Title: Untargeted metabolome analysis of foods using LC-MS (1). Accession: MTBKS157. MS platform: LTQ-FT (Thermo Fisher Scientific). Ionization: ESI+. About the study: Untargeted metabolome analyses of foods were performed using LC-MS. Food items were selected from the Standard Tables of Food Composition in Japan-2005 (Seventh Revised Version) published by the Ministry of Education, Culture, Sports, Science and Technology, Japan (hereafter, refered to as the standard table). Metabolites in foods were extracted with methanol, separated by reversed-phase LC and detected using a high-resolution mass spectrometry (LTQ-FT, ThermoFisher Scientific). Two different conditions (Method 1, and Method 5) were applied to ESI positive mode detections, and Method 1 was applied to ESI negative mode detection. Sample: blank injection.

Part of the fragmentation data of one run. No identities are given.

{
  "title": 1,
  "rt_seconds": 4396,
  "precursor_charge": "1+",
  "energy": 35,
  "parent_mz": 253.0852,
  "mass": [129.0035,130.1126,151.0298,152.0005,153.0007,226.1382,227.1836,237.1274,239.1199,240.1319],
  "rel": [0.05,0.10,1.00,0.85,0.23,0.07,0.07,0.05,0.32,0.11]
}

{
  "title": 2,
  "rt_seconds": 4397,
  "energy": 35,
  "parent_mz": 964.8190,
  "mass": [712.5797,821.9753,840.7966,849.8044,875.7549,892.9092,919.3293,945.7844,947.0726,948.2854],
  "rel": [1.00,0.29,0.44,0.28,0.31,0.59,0.19,0.39,0.31,0.45]
}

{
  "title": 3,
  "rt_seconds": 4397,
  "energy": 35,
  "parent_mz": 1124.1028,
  "mass": [390.0496,423.4382,890.2333,990.8672],
  "rel": [1.00,0.21,0.50,0.39]
}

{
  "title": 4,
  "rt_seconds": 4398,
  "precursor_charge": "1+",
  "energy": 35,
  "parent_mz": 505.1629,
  "mass": [253.1094,254.1307,312.7002,317.3162,403.0564,426.9550,431.4045,443.6908,488.4507,497.1714],
  "rel": [0.92,1.00,0.08,0.07,0.08,0.21,0.10,0.08,0.26,0.12]
}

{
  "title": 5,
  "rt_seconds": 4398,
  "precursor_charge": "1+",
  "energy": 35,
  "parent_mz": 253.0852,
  "mass": [129.0104,130.0562,150.9569,151.9902,153.0396,186.0428,226.0859,227.1340,238.9568,240.2047],
  "rel": [0.13,0.08,0.82,1.00,0.38,0.12,0.28,0.08,0.34,0.12]
}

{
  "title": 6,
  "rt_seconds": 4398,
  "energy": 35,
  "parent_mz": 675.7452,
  "mass": [253.0955,294.9301,373.3143,424.1468,545.2178,548.7861,617.5242,639.8133,652.8683,658.1219],
  "rel": [0.42,0.32,0.40,0.63,1.00,0.62,0.51,0.47,0.68,0.52]
}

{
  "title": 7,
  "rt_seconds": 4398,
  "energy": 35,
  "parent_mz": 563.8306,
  "mass": [253.1669,311.0303,407.1882,437.2344,451.9456,469.5146,506.3632,527.7485,545.5727,559.3145],
  "rel": [1.00,0.74,0.53,0.31,0.21,0.23,0.21,0.32,0.42,0.25]
}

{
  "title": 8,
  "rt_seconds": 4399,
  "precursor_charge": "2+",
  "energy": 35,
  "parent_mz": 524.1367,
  "mass": [398.3590],
  "rel": [1.00]
}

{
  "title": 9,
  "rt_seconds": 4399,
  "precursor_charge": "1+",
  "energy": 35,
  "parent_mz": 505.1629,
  "mass": [253.0108,254.1402,255.2165,340.7484,375.3619,404.1539,461.0938,489.0328,490.3971,498.5660],
  "rel": [1.00,0.44,0.74,0.15,0.22,0.14,0.20,0.65,0.19,0.14]
}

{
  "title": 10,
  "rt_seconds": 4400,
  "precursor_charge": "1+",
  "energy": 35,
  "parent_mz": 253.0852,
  "mass": [79.9941,130.0386,151.0315,151.9833,152.9340,179.9751,186.1204,237.2004,239.1668,240.2768],
  "rel": [0.08,0.10,0.82,1.00,0.40,0.16,0.15,0.19,0.47,0.17]
}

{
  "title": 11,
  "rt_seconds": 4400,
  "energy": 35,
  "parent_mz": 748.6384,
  "mass": [335.7812,496.1933,563.3008,574.2350,593.0640,609.9537,684.2261,713.1466,730.2299,739.8889],
  "rel": [0.07,1.00,0.07,0.08,0.08,0.09,0.07,0.17,0.53,0.32]
}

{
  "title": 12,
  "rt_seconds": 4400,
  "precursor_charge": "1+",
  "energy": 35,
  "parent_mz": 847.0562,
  "mass": [593.9796,595.1184,596.0595,766.2928],
  "rel": [0.50,1.00,0.25,0.03]
}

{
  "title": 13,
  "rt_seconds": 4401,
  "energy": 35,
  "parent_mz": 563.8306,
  "mass": [253.2882,310.7630,333.1591,355.2805,392.4247,447.1866,464.3475,473.1845,505.7046,519.3274],
  "rel": [0.92,1.00,0.48,0.65,0.54,0.56,0.39,0.62,0.70,0.74]
}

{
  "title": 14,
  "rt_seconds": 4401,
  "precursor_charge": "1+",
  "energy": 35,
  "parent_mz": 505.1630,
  "mass": [253.0938,254.1472,255.1216,335.3310,370.0801,372.1058,452.1968,466.0588,477.1295,488.8371],
  "rel": [0.34,1.00,0.66,0.11,0.10,0.14,0.23,0.14,0.13,0.13]
}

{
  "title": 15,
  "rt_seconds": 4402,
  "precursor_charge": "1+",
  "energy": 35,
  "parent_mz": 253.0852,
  "mass": [129.0022,140.8920,150.9975,152.0345,154.1109,178.9955,197.1220,225.1005,238.1822,239.0810],
  "rel": [0.05,0.04,1.00,0.06,0.04,0.09,0.04,0.35,0.26,0.04]
}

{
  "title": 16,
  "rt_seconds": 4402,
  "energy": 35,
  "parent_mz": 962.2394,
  "mass": [255.1384,691.8192,751.7208,916.3782,933.7111],
  "rel": [1.00,0.34,0.55,0.23,0.30]
}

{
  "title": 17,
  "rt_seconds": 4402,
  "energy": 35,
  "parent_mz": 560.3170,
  "mass": [155.1372,309.2912,329.3398,460.0978,505.4791,518.0501,518.9693,543.0589,543.9304,545.1257],
  "rel": [0.45,0.43,0.53,0.81,0.94,0.65,1.00,0.57,0.59,0.87]
}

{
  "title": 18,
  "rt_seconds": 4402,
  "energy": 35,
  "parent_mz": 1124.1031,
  "mass": [499.8688,655.4691,871.8778,1103.3076,1106.5314],
  "rel": [0.22,0.68,0.32,0.24,1.00]
}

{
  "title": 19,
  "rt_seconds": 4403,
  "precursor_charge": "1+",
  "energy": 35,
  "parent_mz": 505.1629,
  "mass": [253.1004,253.9734,255.2198,390.0217,463.3823,465.8094,471.3123,483.4675,488.9950,498.4366],
  "rel": [1.00,0.83,0.67,0.29,0.39,0.17,0.27,0.30,0.66,0.22]
}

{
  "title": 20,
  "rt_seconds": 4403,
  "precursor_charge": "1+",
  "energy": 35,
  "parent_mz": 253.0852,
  "mass": [150.9696,152.0756,154.9944,165.1650,166.1410,167.1757,179.1679,183.2075,225.1765,238.1294],
  "rel": [1.00,0.04,0.08,0.06,0.05,0.08,0.07,0.07,0.05,0.13]
}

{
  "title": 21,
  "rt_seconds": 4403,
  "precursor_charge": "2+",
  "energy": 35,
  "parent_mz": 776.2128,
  "mass": [460.1638,476.0029,523.9311,676.7619,727.4097,739.9843,740.8875,757.6738,758.9437,767.8907],
  "rel": [0.42,0.62,1.00,0.46,0.62,0.54,0.69,0.84,0.66,0.64]
}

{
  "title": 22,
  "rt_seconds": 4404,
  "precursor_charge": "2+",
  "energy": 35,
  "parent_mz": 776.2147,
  "mass": [366.2219,465.3427,524.0450,572.1082,647.2917,650.3162,725.7715,739.8437,754.9130,757.9930],
  "rel": [0.45,0.37,0.56,0.51,0.35,0.52,0.59,1.00,0.31,0.75]
}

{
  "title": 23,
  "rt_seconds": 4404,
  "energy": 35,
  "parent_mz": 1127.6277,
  "mass": [683.4417,1078.4865,1118.9200],
  "rel": [0.79,0.48,1.00]
}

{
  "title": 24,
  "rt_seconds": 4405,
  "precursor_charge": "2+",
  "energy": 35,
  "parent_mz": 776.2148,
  "mass": [507.2310,525.0862,647.1246,650.0288,666.8871,679.6245,719.6914,722.9626,758.6991,759.7590],
  "rel": [0.23,0.18,0.30,0.34,0.19,0.36,0.18,0.26,1.00,0.73]
}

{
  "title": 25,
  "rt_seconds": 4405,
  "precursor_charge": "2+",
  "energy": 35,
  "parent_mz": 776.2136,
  "mass": [596.8093,724.0087,757.7088,1033.8715,1162.7444],
  "rel": [0.05,0.19,0.08,0.62,1.00]
}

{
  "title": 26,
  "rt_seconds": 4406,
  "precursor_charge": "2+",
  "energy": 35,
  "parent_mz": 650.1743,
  "mass": [398.0729,524.1398],
  "rel": [0.06,1.00]
}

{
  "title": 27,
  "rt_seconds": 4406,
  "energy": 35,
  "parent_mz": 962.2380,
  "mass": [710.4266,731.9888,835.3110,857.6151,944.4754],
  "rel": [0.16,0.40,0.09,1.00,0.33]
}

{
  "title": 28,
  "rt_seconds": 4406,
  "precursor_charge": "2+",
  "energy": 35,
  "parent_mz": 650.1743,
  "mass": [398.0718,524.0687,524.7372],
  "rel": [0.04,1.00,0.27]
}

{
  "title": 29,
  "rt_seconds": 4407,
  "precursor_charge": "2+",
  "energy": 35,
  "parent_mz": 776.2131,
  "mass": [524.2994,551.3050,560.5565,686.3047,738.5119,741.1595,757.9539,758.6730,777.7828,875.1198],
  "rel": [0.17,0.30,0.47,0.57,0.34,0.25,0.44,0.60,1.00,0.17]
}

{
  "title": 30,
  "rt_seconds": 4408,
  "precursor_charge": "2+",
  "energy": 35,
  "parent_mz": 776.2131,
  "mass": [253.4062,387.4100,522.9319,575.3857,649.5789,676.3569,679.4630,703.3838,729.9967,771.0847],
  "rel": [0.26,0.40,0.29,0.56,0.32,0.29,0.40,1.00,0.42,0.90]
}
